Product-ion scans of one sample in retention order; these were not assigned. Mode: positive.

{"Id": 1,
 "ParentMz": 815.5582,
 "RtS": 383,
 "mz_array": [184.0719,219.1788,478.3147,502.3289,504.3399,526.3228,528.3573,575.4850,625.5279,630.5222,630.5578,632.5269,674.4380,675.4291,716.5303,748.4805,756.4996,784.5831,798.5306,806.5758,808.5773,815.5639],
 "intensity_array": [11,4,2,5,4,4,3,2,2,3,2,2,1,1,3,1,2,2,6,3,1,100]}

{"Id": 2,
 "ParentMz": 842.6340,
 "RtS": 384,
 "mz_array": [184.0736,784.5848,842.6305],
 "intensity_array": [12,100,29]}

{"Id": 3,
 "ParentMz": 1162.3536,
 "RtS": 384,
 "mz_array": [184.0705,732.6237,746.5629,746.5899,747.5637,753.5999,758.5684,759.5707,759.6096,780.5374,781.5616,782.5806,784.5893,785.5619,785.5801,785.6080,786.5908,806.5549,807.5544,807.5757,808.5712,1162.3657],
 "intensity_array": [23,10,6,12,12,10,100,21,6,29,10,18,67,12,7,12,35,14,4,10,16,83]}

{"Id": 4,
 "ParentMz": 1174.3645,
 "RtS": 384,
 "mz_array": [184.0733,731.5964,746.5703,747.4866,747.5168,758.5729,780.5463,781.5419,781.5814,782.5546,783.5674,784.5836,785.5823,785.6311,804.5668,806.5641,807.5742,808.5845,808.6114,831.5505,831.5891,1174.3510],
 "intensity_array": [13,3,14,6,3,43,48,3,4,6,4,100,6,3,3,75,4,7,4,5,4,92]}

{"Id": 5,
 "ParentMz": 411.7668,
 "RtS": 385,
 "mz_array": [110.9759,125.0014,163.0167,295.1965,317.1772,319.1937,321.2140,345.2123,411.7676],
 "intensity_array": [6,8,6,5,3,82,16,100,59]}

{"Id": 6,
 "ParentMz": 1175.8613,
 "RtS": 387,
 "mz_array": [184.0735,758.5679,759.5758,760.5632,780.5707,781.5372,782.5661,783.5668,784.5856,785.5878,786.5904,806.5659,807.5640,808.5789,809.5643,809.5956,1175.8527],
 "intensity_array": [9,30,14,5,4,6,15,5,100,74,10,14,16,32,4,8,75]}

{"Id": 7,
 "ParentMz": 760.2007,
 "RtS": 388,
 "mz_array": [184.0736,185.0767,186.0786,341.0193,355.0699,371.1037,429.0912,445.1192,760.2007],
 "intensity_array": [100,18,4,4,13,12,4,5,28]}

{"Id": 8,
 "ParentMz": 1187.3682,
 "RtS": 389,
 "mz_array": [184.0719,623.5063,747.4966,758.5440,758.5726,772.5848,782.5720,784.5839,785.5934,806.5661,807.5771,808.5723,809.5884,830.5546,1187.3541],
 "intensity_array": [8,3,8,2,3,14,4,76,6,74,8,11,3,4,100]}

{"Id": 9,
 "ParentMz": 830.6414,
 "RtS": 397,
 "mz_array": [184.0734,647.4988,743.5745,771.4869,772.5806,813.5571],
 "intensity_array": [22,12,24,18,100,4]}

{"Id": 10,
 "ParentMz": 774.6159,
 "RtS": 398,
 "mz_array": [184.0738,185.0766,186.0781,292.3010,385.2748,390.2767,508.2856,633.5245,756.5306],
 "intensity_array": [36,11,4,4,100,50,8,29,4]}

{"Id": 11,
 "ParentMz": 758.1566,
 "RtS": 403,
 "mz_array": [124.9996,184.0735],
 "intensity_array": [3,100]}

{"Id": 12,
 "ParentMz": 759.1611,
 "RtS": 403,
 "mz_array": [184.0731,185.0763],
 "intensity_array": [100,10]}

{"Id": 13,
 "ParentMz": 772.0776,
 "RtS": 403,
 "mz_array": [184.0725,185.0751,599.5015,600.5038,723.4911,724.4915,760.5826,761.5847,772.0748],
 "intensity_array": [91,11,11,9,14,9,100,90,30]}

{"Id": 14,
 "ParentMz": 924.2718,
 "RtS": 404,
 "mz_array": [207.0323,221.0850,223.0632,266.9993,281.0512,297.0831,341.0185,355.0706,371.1019,415.0371,429.0888,445.1205,503.1075,519.1378,577.1240,651.1464,889.2320,924.2682],
 "intensity_array": [1,2,3,4,8,3,12,34,32,2,28,20,4,5,1,2,18,100]}

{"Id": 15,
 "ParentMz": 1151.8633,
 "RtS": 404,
 "mz_array": [184.0728,665.6241,723.4822,760.5817,761.5829,782.5653,783.5714,1151.8604],
 "intensity_array": [12,4,8,100,81,100,48,89]}

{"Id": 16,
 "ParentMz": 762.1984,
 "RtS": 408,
 "mz_array": [125.0000,184.0735,185.0763,186.0779,355.0696,357.0694,371.0988,373.0988,385.2723,762.1955],
 "intensity_array": [4,100,24,7,4,4,4,4,4,31]}

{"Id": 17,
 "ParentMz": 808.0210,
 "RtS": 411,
 "mz_array": [184.0730,185.0772,786.5980,787.6035,788.6027],
 "intensity_array": [50,6,68,100,47]}

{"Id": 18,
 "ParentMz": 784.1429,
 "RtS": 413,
 "mz_array": [124.9997,184.0738,185.0744],
 "intensity_array": [6,100,7]}

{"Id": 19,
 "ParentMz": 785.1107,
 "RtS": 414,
 "mz_array": [125.0010,184.0738,185.0777,760.5746,760.5974,782.5493,782.5748],
 "intensity_array": [4,100,5,3,4,3,3]}

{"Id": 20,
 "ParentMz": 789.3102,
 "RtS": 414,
 "mz_array": [125.0004,184.0739,185.0767,186.0781],
 "intensity_array": [4,100,36,23]}

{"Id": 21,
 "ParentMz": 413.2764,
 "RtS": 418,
 "mz_array": [125.0021,163.0101,301.1392,319.1944,320.1951,321.2201,323.2232,396.3233],
 "intensity_array": [5,8,21,100,57,4,7,3]}

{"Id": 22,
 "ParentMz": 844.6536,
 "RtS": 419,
 "mz_array": [184.0732,786.6011,844.6506],
 "intensity_array": [12,100,26]}

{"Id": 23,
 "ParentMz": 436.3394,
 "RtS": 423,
 "mz_array": [149.0246,167.0363,335.1831,391.2840,401.2333],
 "intensity_array": [46,19,12,100,23]}

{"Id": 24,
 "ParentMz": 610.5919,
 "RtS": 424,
 "mz_array": [59.0631,221.0833,264.2689,283.2642,311.2549,311.2655,312.2536,312.2776,313.2681,337.2715,338.2781,339.2725,339.2939,369.3632,534.5269,552.5285,575.4980,592.5673,593.5103,593.5342,608.6503,610.5880],
 "intensity_array": [16,1,3,1,2,1,2,1,2,2,3,1,1,2,3,1,11,2,3,1,1,100]}

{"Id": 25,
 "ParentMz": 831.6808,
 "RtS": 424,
 "mz_array": [184.0740,185.0765,186.0785,464.3281,506.3583,528.3441,603.5422,648.5496,689.4492,690.2963,744.5886,772.4883,772.5311,772.5645,772.6008,773.5826,773.6290,791.5000,812.5925,812.6185,813.6821,831.6779],
 "intensity_array": [27,4,2,2,17,18,4,6,7,2,51,2,5,4,2,2,2,4,4,6,4,100]}

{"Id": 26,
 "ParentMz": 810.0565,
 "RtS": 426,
 "mz_array": [184.0732,185.0773,604.5457,626.5208,750.5131,787.5941,788.6030,807.6401],
 "intensity_array": [100,6,3,24,17,4,3,4]}

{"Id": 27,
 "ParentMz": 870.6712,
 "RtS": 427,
 "mz_array": [184.0727,812.6151,870.6646],
 "intensity_array": [11,100,24]}

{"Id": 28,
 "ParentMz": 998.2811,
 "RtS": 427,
 "mz_array": [221.0829,223.0638,266.9991,281.0505,297.0844,341.0168,355.0694,371.0999,415.0370,429.0884,445.1187,503.1075,519.1354,651.1454,725.1642,947.2269,963.2511,998.2899],
 "intensity_array": [1,1,2,6,1,6,19,19,1,13,12,7,2,1,1,1,10,100]}

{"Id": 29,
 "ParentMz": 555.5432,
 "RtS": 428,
 "mz_array": [264.2701,265.2728,266.2756,267.2787,283.2864,507.5260,517.5218,519.5226,535.5303,537.5320,555.5417],
 "intensity_array": [15,29,21,10,4,3,3,6,9,100,26]}

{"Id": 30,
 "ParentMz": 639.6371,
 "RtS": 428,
 "mz_array": [88.1136,264.2672,534.5275,552.5251,566.3337,566.3521,622.3174,622.3904,622.4191,639.6390],
 "intensity_array": [38,12,23,12,1,3,8,3,6,100]}

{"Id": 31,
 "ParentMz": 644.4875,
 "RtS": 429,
 "mz_array": [89.0609,133.0874,177.1144,221.1354,265.1633,299.2576,415.2309,427.2480,459.2843,459.3064,467.3107,642.4407,644.4877],
 "intensity_array": [5,5,7,1,2,2,6,1,19,4,12,2,100]}

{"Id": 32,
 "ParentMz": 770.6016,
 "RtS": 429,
 "mz_array": [184.0740,629.5516,770.5996],
 "intensity_array": [17,47,100]}

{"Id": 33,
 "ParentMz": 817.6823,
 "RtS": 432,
 "mz_array": [184.0740,465.3467,758.5162,759.6380,799.6706,817.6768],
 "intensity_array": [29,4,13,42,3,100]}

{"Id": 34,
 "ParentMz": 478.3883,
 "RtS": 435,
 "mz_array": [88.1137,337.2695,337.2820,478.3886],
 "intensity_array": [100,3,14,89]}

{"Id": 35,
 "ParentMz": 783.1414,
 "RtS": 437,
 "mz_array": [124.9965,184.0740,185.0746,723.5074,724.5138,758.5956],
 "intensity_array": [7,100,7,6,6,7]}

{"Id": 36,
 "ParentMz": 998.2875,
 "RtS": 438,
 "mz_array": [221.0878,223.0627,266.9987,281.0516,297.0811,341.0181,355.0699,371.1033,415.0358,429.0910,445.1209,489.0511,503.1043,519.1415,593.1589,667.1965,811.6834,921.6142,963.2522,981.6174,998.2876],
 "intensity_array": [1,1,3,4,2,6,21,15,1,14,11,1,6,5,1,1,1,1,12,1,100]}

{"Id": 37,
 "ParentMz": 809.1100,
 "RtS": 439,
 "mz_array": [146.9822,184.0721,504.3580,580.5388,605.5490,624.5655,625.5140,625.5718,627.5331,650.5863,748.5634,749.5012,749.5635,750.5689,751.5247,774.5858,783.6291,784.5786,788.6017,788.6225,806.5790,809.1134],
 "intensity_array": [5,41,4,5,12,43,8,74,27,4,59,4,98,7,30,5,5,40,4,12,6,100]}

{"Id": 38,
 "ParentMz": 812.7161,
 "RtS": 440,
 "mz_array": [125.0003,184.0731,185.0762,794.6605,810.0699],
 "intensity_array": [6,100,32,13,7]}

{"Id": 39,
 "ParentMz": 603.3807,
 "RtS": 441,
 "mz_array": [335.1810],
 "intensity_array": [100]}

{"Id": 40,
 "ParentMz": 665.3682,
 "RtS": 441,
 "mz_array": [159.0793,177.0981,215.1429,241.0640,259.0706,271.1950,279.1130,297.1214,315.1402,335.1776,361.1010,417.1523,511.2057,541.3422,548.5332,549.2439,567.2573,605.3215,623.3243,630.5243,665.3646],
 "intensity_array": [7,4,13,4,7,5,8,8,6,6,5,5,7,3,7,4,60,30,100,6,28]}

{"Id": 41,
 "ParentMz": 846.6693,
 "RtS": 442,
 "mz_array": [184.0734,788.6141],
 "intensity_array": [15,100]}

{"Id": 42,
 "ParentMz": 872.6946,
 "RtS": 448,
 "mz_array": [184.0733,814.6304],
 "intensity_array": [13,100]}

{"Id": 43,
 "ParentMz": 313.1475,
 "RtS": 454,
 "mz_array": [57.0748,65.0452,91.0548,149.0233,185.0948,205.0847,239.0664,313.1446],
 "intensity_array": [3,6,84,100,4,36,11,54]}

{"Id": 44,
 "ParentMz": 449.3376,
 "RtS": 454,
 "mz_array": [59.0636,162.9451,222.0229,262.2559,350.3391,410.3092,419.3109,449.3376],
 "intensity_array": [62,6,3,4,4,5,43,100]}

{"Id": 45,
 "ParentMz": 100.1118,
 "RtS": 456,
 "mz_array": [55.0574,58.0696,83.0872,100.1141],
 "intensity_array": [100,4,76,89]}

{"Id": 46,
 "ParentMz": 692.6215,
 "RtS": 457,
 "mz_array": [83.0874,100.1134,319.1974,320.2057,495.2488,495.2748,551.3209,581.2009,632.4708,692.6165],
 "intensity_array": [3,26,5,4,1,3,2,1,8,100]}

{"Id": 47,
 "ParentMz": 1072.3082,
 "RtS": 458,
 "mz_array": [207.0328,221.0843,223.0630,266.9992,281.0514,295.1030,297.0834,341.0182,355.0704,371.1015,415.0362,429.0889,445.1201,503.1075,519.1373,577.1238,593.1570,799.1797,815.2147,1021.2353,1037.2695,1072.3033],
 "intensity_array": [1,3,2,4,11,1,3,11,34,34,2,24,26,13,6,4,1,1,2,2,26,100]}

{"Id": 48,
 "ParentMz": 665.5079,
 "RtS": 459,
 "mz_array": [328.0824,384.1435,385.1475,440.2061,441.2053,495.2579,496.2715,497.2722,552.3318,553.3352,608.3922,608.4232,609.4000,630.5096,663.3857,665.5075],
 "intensity_array": [3,6,1,6,5,5,22,31,16,32,11,2,38,1,2,100]}

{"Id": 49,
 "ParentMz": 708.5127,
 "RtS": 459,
 "mz_array": [383.1423,439.2044,495.2625,551.3293,607.3907,663.4566,708.5092],
 "intensity_array": [3,3,20,25,44,73,100]}

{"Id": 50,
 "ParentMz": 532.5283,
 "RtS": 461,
 "mz_array": [89.0068,89.0645,143.0174,151.0968,277.2159,329.2176,333.3105,403.2356,515.3305,515.3493,515.3723,515.4108,532.5333],
 "intensity_array": [5,7,30,44,11,38,10,3,4,27,14,89,100]}

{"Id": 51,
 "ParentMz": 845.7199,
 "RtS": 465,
 "mz_array": [184.0735,787.6681,845.7190],
 "intensity_array": [19,100,18]}

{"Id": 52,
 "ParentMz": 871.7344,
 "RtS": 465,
 "mz_array": [184.0736,813.6835,871.7349],
 "intensity_array": [16,100,17]}

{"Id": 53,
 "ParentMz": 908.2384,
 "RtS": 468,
 "mz_array": [207.0323,223.0638,266.9991,281.0515,297.0829,341.0184,355.0707,371.1020,415.0374,429.0891,445.1202,503.1080,519.1387,521.1191,908.2385],
 "intensity_array": [1,2,4,9,3,10,27,28,1,14,20,3,4,1,100]}

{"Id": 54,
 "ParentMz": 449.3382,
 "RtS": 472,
 "mz_array": [59.0629,350.3401,419.3386,449.3383],
 "intensity_array": [70,2,2,100]}

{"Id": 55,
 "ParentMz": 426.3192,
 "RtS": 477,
 "mz_array": [74.1018,83.0883,88.1182,100.1111,100.1253,118.9205,162.9492,262.2497,409.2696,417.3228,426.3195],
 "intensity_array": [2,4,5,14,2,5,11,7,16,16,100]}

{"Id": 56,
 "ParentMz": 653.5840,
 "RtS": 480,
 "mz_array": [59.0630,88.1157,339.2788,355.2890,356.2873,379.2818,380.2893,408.3227,435.3460,436.3455,492.4085,519.4592,520.4504,520.4666,576.4808,576.5147,603.5198,603.5389,618.5432,618.5643,651.5414,653.5812],
 "intensity_array": [22,1,3,15,8,6,11,6,3,2,1,4,1,2,3,10,1,3,4,3,3,100]}

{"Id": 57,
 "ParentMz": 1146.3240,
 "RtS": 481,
 "mz_array": [221.0847,223.0638,266.9995,281.0521,295.1043,297.0830,341.0189,355.0712,371.1028,415.0349,429.0901,445.1212,503.1077,519.1397,577.1256,651.1485,741.1920,873.2059,889.2382,1095.2595,1111.2916,1146.3259],
 "intensity_array": [2,1,2,6,1,1,7,21,20,1,18,15,7,3,2,1,1,1,1,1,20,100]}

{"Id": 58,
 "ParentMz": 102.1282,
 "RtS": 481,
 "mz_array": [58.0686,60.0478,60.0848,74.0995,102.1297],
 "intensity_array": [3,53,36,2,100]}

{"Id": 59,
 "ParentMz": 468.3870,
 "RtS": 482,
 "mz_array": [89.0621,133.0834,133.0947,177.1083,239.1466,283.1756,451.3629,468.3896],
 "intensity_array": [13,12,2,5,5,62,19,100]}

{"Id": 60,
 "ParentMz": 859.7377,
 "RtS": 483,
 "mz_array": [184.0734,801.6849,859.7294],
 "intensity_array": [19,100,24]}

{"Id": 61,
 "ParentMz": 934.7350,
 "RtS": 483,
 "mz_array": [184.0736,876.6850],
 "intensity_array": [9,100]}

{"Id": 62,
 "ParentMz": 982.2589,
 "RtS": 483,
 "mz_array": [221.0813,266.9985,281.0368,281.0545,297.0799,341.0214,341.0348,355.0691,371.1014,415.0487,429.0896,429.1138,445.1207,503.1152,519.1396,922.6277,982.2543],
 "intensity_array": [1,2,1,5,2,6,1,19,22,1,9,1,12,1,2,3,100]}

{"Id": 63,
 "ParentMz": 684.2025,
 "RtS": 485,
 "mz_array": [147.0657,207.0321,221.0847,266.9998,281.0518,295.1029,341.0192,355.0718,400.9841,429.0890,475.0054,489.0574,684.2037],
 "intensity_array": [2,3,6,3,4,1,21,13,2,31,1,1,100]}

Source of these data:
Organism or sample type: Rattus norvegicus
Method: RP LC-QTOF
Material: plasma
Study: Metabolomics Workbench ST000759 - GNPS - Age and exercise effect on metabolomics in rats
